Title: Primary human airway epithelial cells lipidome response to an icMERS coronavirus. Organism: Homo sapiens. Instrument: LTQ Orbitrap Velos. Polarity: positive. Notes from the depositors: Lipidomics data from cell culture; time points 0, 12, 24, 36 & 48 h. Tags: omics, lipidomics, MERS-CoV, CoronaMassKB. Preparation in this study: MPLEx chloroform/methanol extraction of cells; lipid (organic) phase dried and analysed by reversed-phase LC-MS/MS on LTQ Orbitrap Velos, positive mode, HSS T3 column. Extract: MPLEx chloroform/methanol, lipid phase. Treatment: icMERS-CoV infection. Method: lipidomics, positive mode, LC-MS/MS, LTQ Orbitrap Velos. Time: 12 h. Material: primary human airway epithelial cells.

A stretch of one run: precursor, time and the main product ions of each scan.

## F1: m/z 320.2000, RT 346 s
idx,m/z,RA
1,97.1303,7
2,99.0933,7
3,125.0102,12
4,139.1273,4
5,157.0807,7
6,163.1436,6
7,164.1646,5
8,193.2225,4
9,195.1815,15
10,219.1389,6
11,223.2497,4
12,227.0342,5
13,236.1566,13
14,237.1954,17
15,246.1357,14
16,257.2368,4
17,260.1745,6
18,267.2810,12
19,272.2625,19
20,273.3355,16
21,275.2552,4
22,288.2137,5
23,292.2431,6
24,302.1881,100
25,303.1894,75

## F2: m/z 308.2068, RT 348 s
idx,m/z,RA
1,135.0502,5
2,186.1165,4
3,195.0240,7
4,250.2308,17
5,262.2219,9
6,263.2633,6
7,266.2187,12
8,273.2269,6
9,276.2888,4
10,280.2516,6
11,290.1778,100
12,291.2053,44

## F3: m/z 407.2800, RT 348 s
idx,m/z,RA
1,292.3097,8
2,304.2125,90
3,305.1937,100
4,323.2311,6
5,347.2571,11
6,349.2188,8
7,361.1705,5
8,371.2999,5
9,372.3192,4
10,388.4163,7
11,389.2609,47
12,390.2514,7

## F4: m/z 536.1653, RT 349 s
idx,m/z,RA
1,149.0447,50
2,167.0553,17
3,221.0840,10
4,223.0632,10
5,239.0946,7
6,281.0509,53
7,299.0615,100
8,341.0173,9
9,344.9759,23
10,359.0282,16
11,415.0360,42

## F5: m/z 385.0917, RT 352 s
idx,m/z,RA
1,123.0504,21
2,136.9791,16
3,179.1899,11
4,181.1147,15
5,183.0800,8
6,195.0892,15
7,197.1795,19
8,209.1422,9
9,211.0686,8
10,213.1212,7
11,223.1602,7
12,233.1985,8
13,235.1944,10
14,237.1577,14
15,239.2601,6
16,253.2137,32
17,254.1069,9
18,255.2431,42
19,269.2166,22
20,271.3128,6
21,279.2718,6
22,293.2672,10
23,297.2221,23
24,311.1789,56
25,312.2875,6
26,325.2880,43
27,327.2220,11
28,339.3525,19
29,341.2378,8
30,343.3614,7
31,349.2795,10
32,350.2375,7
33,353.3111,9
34,366.3373,19
35,367.2995,100
36,368.2466,19

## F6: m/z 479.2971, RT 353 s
idx,m/z,RA
1,95.0854,39
2,102.1277,68
3,106.9002,43
4,123.0802,42
5,128.8617,42
6,132.0119,38
7,140.1435,67
8,141.0194,38
9,142.1227,100
10,160.1330,93
11,168.1599,37
12,187.0738,33
13,193.0797,37
14,201.1078,34
15,226.9029,30
16,237.1161,34
17,245.0764,36
18,245.7412,35
19,270.8221,37
20,307.1489,43
21,331.2041,38
22,336.2256,34
23,432.2462,65
24,438.8061,37
25,442.2990,42

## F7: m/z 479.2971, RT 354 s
idx,m/z,RA
1,123.0773,7
2,195.2018,8
3,231.0496,7
4,249.1404,6
5,251.2239,5
6,253.2725,7
7,258.2090,8
8,279.1743,6
9,285.2598,6
10,291.2411,5
11,309.2864,6
12,344.3275,6
13,349.2828,11
14,359.1805,7
15,363.2812,5
16,369.4198,8
17,385.3680,28
18,389.1422,5
19,391.3471,5
20,403.2430,24
21,405.2774,14
22,419.3211,32
23,420.3427,6
24,421.2804,64
25,426.4193,4
26,432.3154,16
27,435.3728,7
28,443.2539,14
29,444.3125,13
30,447.3340,7
31,448.4658,5
32,449.2957,6
33,451.4025,6
34,461.1779,100
35,462.2171,40
36,470.2274,9

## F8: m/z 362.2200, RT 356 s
idx,m/z,RA
1,97.0616,17
2,99.0718,15
3,101.1159,11
4,111.0673,6
5,113.0947,16
6,115.1137,6
7,123.1489,10
8,139.0959,4
9,141.1308,5
10,157.1824,12
11,169.0510,6
12,171.2008,5
13,215.1467,7
14,227.2820,5
15,232.1908,11
16,242.2818,4
17,251.1932,5
18,253.2777,6
19,254.1526,6
20,262.2698,4
21,269.2176,6
22,270.0697,5
23,285.2456,7
24,299.1727,8
25,302.2402,7
26,320.3001,7
27,327.1928,21
28,343.2729,4
29,344.2347,44
30,345.1914,100
31,345.9952,5

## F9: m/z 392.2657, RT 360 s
idx,m/z,RA
1,97.0826,8
2,99.1059,4
3,111.1452,5
4,113.0918,11
5,123.0750,4
6,149.0587,17
7,150.0592,6
8,257.1290,5
9,269.1964,18
10,279.2474,4
11,280.2574,10
12,289.2671,6
13,290.2308,11
14,292.3267,10
15,293.3148,15
16,308.2004,4
17,320.3698,5
18,329.2936,17
19,334.2620,8
20,341.3090,4
21,356.3689,5
22,357.1717,35
23,364.3056,6
24,374.3316,60
25,375.2024,100

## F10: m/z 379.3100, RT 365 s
idx,m/z,RA
1,292.2018,13
2,334.2122,100
3,361.2311,9

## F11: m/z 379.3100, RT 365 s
idx,m/z,RA
1,88.0635,79
2,292.2018,32
3,293.2094,7
4,334.2229,100
5,361.2321,23
6,362.2537,9

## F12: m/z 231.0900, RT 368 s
idx,m/z,RA
1,105.0336,2
2,133.0649,1
3,147.0803,1
4,149.0597,4
5,161.0600,1
6,161.0958,1
7,171.0572,2
8,175.0755,4
9,175.1116,2
10,185.0603,1
11,185.0964,1
12,189.0911,2
13,189.1274,1
14,199.1234,1
15,202.0862,2
16,203.0701,2
17,203.1065,3
18,203.1426,1
19,213.0907,1
20,213.1269,1
21,231.0929,100

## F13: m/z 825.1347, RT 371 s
idx,m/z,RA
1,193.0494,21
2,237.0755,9
3,385.0916,100
4,429.1176,25
5,781.1063,35
6,825.1336,43

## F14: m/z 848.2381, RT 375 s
idx,m/z,RA
1,564.3535,5
2,566.3953,8
3,663.6991,6
4,761.6017,8
5,769.2883,11
6,804.3141,25
7,813.3846,27
8,830.6904,19
9,831.3337,100

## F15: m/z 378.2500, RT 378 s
idx,m/z,RA
1,292.2020,45
2,332.2337,6
3,360.2281,100

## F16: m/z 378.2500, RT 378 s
idx,m/z,RA
1,292.1959,100
2,360.2245,69
3,361.2171,24

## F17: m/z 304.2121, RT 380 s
idx,m/z,RA
1,99.1152,12
2,112.8520,5
3,127.1603,5
4,139.0739,8
5,140.9633,11
6,157.1427,9
7,169.1936,28
8,170.1351,9
9,185.1859,12
10,211.0952,57
11,219.1487,11
12,220.2226,12
13,221.1439,8
14,228.2686,9
15,233.1913,6
16,240.2153,6
17,244.2677,8
18,246.2579,10
19,248.2340,12
20,251.2592,12
21,256.2934,7
22,258.1708,7
23,259.2700,20
24,262.1663,6
25,269.0293,35
26,272.1307,10
27,276.2207,9
28,286.1898,90
29,287.2476,100
30,296.1620,11

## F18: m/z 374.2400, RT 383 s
idx,m/z,RA
1,123.0739,4
2,169.1336,9
3,175.1951,5
4,239.2701,7
5,254.2407,8
6,269.1627,5
7,273.1591,6
8,283.3314,5
9,289.2688,5
10,290.3415,5
11,291.2316,95
12,292.0594,7
13,300.2421,11
14,311.3250,14
15,314.2628,19
16,316.3424,10
17,318.2287,21
18,329.3111,8
19,332.2448,8
20,338.3433,8
21,339.3845,13
22,356.2990,100
23,357.3193,78
24,358.2324,4

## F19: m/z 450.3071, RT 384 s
idx,m/z,RA
1,90.9135,6
2,97.0651,8
3,143.0792,5
4,162.1312,6
5,164.1083,6
6,203.1363,12
7,230.9862,5
8,234.2471,5
9,289.2019,8
10,290.2051,20
11,292.2020,100
12,307.2129,24
13,308.2158,41
14,343.4134,6
15,374.2648,19
16,391.2721,15
17,392.2738,46
18,403.4394,5
19,420.3696,5
20,447.6900,6

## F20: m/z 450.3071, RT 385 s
idx,m/z,RA
1,363.3322,5
2,391.2884,27
3,392.3008,100
4,415.3308,5
5,432.2531,25
6,433.2714,11

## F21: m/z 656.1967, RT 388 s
idx,m/z,RA
1,226.1926,22
2,240.1684,13
3,267.2127,4
4,373.3795,8
5,381.3170,8
6,383.2717,5
7,393.2263,4
8,408.3895,4
9,431.2611,4
10,432.3761,5
11,463.5299,5
12,469.2043,4
13,478.2313,4
14,497.4958,7
15,500.4097,4
16,512.8344,5
17,515.7730,5
18,532.0813,4
19,541.2943,4
20,562.5514,5
21,567.4526,6
22,595.8602,12
23,596.5236,14
24,598.3871,9
25,610.9968,10
26,612.9269,5
27,621.2400,100
28,626.8231,7
29,628.2022,6
30,636.0704,5
31,638.4185,53
32,639.2721,93
33,639.9814,7
34,643.4988,8
35,648.2072,5

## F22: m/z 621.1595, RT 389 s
idx,m/z,RA
1,193.0555,15
2,577.2307,100
3,577.8862,5

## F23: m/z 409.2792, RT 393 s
idx,m/z,RA
1,105.0333,4
2,113.0596,4
3,140.1427,5
4,260.1514,31
5,261.1551,72
6,291.1942,9
7,292.2000,44
8,293.2047,56
9,333.2361,24
10,349.1956,4
11,361.2323,17
12,362.2387,100
13,373.2317,6
14,391.2437,4

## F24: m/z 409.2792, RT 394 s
idx,m/z,RA
1,292.2302,46
2,293.2340,46
3,332.2945,11
4,333.2829,11
5,360.2831,4
6,361.2698,9
7,391.4208,10
8,392.3157,100

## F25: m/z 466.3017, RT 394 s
idx,m/z,RA
1,247.2780,4
2,267.1414,5
3,292.3454,10
4,293.3294,5
5,364.3425,16
6,365.4004,10
7,378.2488,8
8,379.2560,5
9,381.4074,9
10,391.7651,5
11,392.4284,28
12,393.3574,21
13,403.2764,8
14,405.4251,6
15,406.3839,7
16,407.4210,6
17,408.3472,74
18,419.3857,76
19,420.3383,12
20,421.3011,5
21,431.2988,11
22,447.3789,15
23,448.3868,87
24,449.3443,100
25,457.0653,5

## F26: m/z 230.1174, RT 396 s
idx,m/z,RA
1,170.1397,5
2,172.0254,4
3,177.2120,9
4,188.1725,5
5,194.2374,7
6,202.2436,10
7,212.2098,100
8,213.1547,75
9,228.2182,6

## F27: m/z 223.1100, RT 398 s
idx,m/z,RA
1,101.0636,5
2,105.0566,100
3,123.0812,10
4,147.0973,5
5,149.0945,8
6,165.1116,8
7,181.1957,5
8,205.1576,53

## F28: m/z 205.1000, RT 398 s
idx,m/z,RA
1,57.0743,5
2,111.1305,10
3,119.0634,15
4,123.0714,6
5,125.1695,7
6,131.1740,7
7,133.1097,6
8,135.1797,16
9,145.1315,6
10,149.0583,36
11,155.1448,7
12,156.1690,10
13,159.1817,20
14,161.1747,16
15,163.1273,100
16,163.8409,8
17,169.1025,4
18,173.1816,15
19,175.1983,6
20,177.1181,80
21,188.1747,14

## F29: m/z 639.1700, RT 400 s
idx,m/z,RA
1,281.1524,6
2,321.2842,8
3,393.4515,7
4,395.3162,10
5,417.3729,7
6,420.4997,6
7,423.0309,7
8,434.0689,6
9,437.3481,7
10,439.4146,7
11,441.2719,9
12,451.4702,6
13,453.4615,7
14,483.6510,5
15,503.4326,7
16,507.4753,8
17,509.4579,13
18,524.7874,6
19,535.3987,6
20,545.5042,13
21,551.3735,8
22,563.4880,34
23,565.4456,11
24,571.4546,6
25,576.6331,6
26,577.4845,7
27,579.4128,27
28,580.3479,6
29,581.5410,6
30,583.3535,29
31,591.3690,6
32,603.3643,14
33,605.4744,6
34,607.5196,9
35,621.2600,100
36,622.3546,16

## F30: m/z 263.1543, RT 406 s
idx,m/z,RA
1,113.0804,13
2,123.1449,6
3,132.1008,28
4,141.1281,8
5,149.0550,32
6,167.2085,5
7,185.1477,25
8,187.1931,7
9,189.1602,10
10,199.1911,4
11,201.1857,6
12,203.1617,8
13,205.1380,15
14,217.2231,19
15,219.1523,4
16,221.1580,7
17,227.1348,6
18,235.2021,11
19,245.1936,100
20,246.2220,7

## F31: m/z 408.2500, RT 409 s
idx,m/z,RA
1,292.2339,100
2,332.2840,26
3,360.2690,12
4,361.2988,6
5,390.2887,4

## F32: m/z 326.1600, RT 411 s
idx,m/z,RA
1,122.9531,5
2,204.2250,5
3,206.2500,6
4,219.1022,44
5,223.1610,89
6,224.0543,9
7,237.1730,5
8,243.1662,47
9,252.1227,6
10,266.2384,11
11,267.3299,6
12,280.2361,9
13,281.2652,14
14,298.2784,43
15,308.2494,100
16,309.2234,57
17,311.2424,4

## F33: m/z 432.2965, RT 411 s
idx,m/z,RA
1,211.0146,5
2,302.1838,5
3,312.2932,8
4,320.9089,23
5,323.0050,15
6,369.3593,7
7,372.2377,9
8,381.3154,4
9,387.1933,32
10,397.3268,9
11,414.2288,39
12,415.2517,100

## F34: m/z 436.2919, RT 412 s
idx,m/z,RA
1,99.1111,5
2,292.2111,5
3,372.3477,5
4,373.2517,27
5,376.3398,4
6,378.3344,19
7,391.2776,10
8,400.4454,6
9,401.3097,6
10,418.3346,100
11,419.3043,29

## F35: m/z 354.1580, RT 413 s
idx,m/z,RA
1,103.0194,14
2,121.1647,5
3,175.1569,11
4,204.1884,5
5,218.1632,4
6,222.2161,5
7,234.1678,11
8,270.2357,8
9,280.2494,6
10,291.3194,4
11,293.2027,7
12,294.3002,7
13,295.3496,9
14,296.2530,6
15,302.3019,5
16,308.3587,7
17,309.3272,4
18,318.3048,14
19,319.3054,11
20,322.2720,4
21,335.2737,15
22,336.2295,100
23,337.2556,25

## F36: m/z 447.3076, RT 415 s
idx,m/z,RA
1,141.1491,6
2,171.1591,6
3,255.2370,5
4,289.1848,17
5,327.2996,6
6,333.2472,26
7,371.2845,7
8,387.2348,9
9,389.2835,100
10,390.1759,4
11,391.4052,6
12,402.3700,4
13,429.2531,35
14,430.2487,12
15,431.2081,29

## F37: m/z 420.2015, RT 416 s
idx,m/z,RA
1,111.1367,4
2,113.0413,4
3,221.2201,5
4,276.1714,6
5,277.2582,5
6,283.1461,15
7,290.2635,5
8,292.3495,22
9,297.3560,4
10,317.3462,10
11,333.1819,6
12,336.2690,10
13,343.3292,9
14,344.3843,37
15,346.2904,5
16,361.1981,5
17,362.3401,41
18,364.4001,4
19,374.2874,22
20,375.2802,50
21,384.4109,4
22,385.3075,19
23,392.3708,6
24,401.3716,14
25,402.3319,85
26,403.2171,100

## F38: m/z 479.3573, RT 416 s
idx,m/z,RA
1,102.1277,13
2,140.1436,5
3,292.2018,100
4,376.2600,6
5,392.2542,15

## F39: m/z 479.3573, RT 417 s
idx,m/z,RA
1,292.3145,11
2,364.3562,4
3,391.3924,5
4,392.3138,100
5,403.2435,6
6,419.3311,6
7,421.2198,12
8,444.2816,5
9,461.3799,21
10,462.3510,27
11,479.3509,12

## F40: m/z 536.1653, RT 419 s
idx,m/z,RA
1,149.0448,45
2,167.0553,14
3,221.0841,10
4,223.0634,9
5,239.0945,6
6,281.0510,52
7,299.0616,100
8,341.0174,7
9,344.9760,19
10,359.0284,14
11,415.0361,43
